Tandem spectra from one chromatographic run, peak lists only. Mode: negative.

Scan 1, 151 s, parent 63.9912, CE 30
m/z 63.9912=100.

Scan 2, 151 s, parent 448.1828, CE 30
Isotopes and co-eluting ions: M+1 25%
m/z 61.9870=100.

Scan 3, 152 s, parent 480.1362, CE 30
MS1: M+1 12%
m/z 61.9870=100.

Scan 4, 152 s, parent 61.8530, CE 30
m/z 61.9870=100.

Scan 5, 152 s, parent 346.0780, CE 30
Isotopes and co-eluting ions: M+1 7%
m/z 61.9870=100|216.3484=2.

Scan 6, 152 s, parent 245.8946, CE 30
m/z 61.9870=100|199.9012=40|245.8947=37|153.9076=2|63.9913=2.

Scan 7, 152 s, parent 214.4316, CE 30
m/z 103.9190=100|186.8973=72|61.9870=69|122.8932=49|149.9122=42|168.8867=13|195.9050=11|129.1708=7.

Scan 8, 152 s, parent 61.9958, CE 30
m/z 61.9870=100.

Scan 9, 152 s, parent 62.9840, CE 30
m/z 62.9841=100|62.9911=31.

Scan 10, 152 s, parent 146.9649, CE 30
m/z 61.9870=100|146.9646=1.

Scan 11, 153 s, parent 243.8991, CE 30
m/z 61.9870=100|197.9059=42|243.8993=39|72.9918=2|151.9131=2|103.9190=1|84.0079=1|215.9208=1.

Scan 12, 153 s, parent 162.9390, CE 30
m/z 61.9870=100|116.9197=12.

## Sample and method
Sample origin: Arabidopsis thaliana
Instrument: Thermo Q Exactive HF hybrid Orbitrap
This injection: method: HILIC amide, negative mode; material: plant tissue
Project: Arabidopsis Nit1 knockout metabolomics
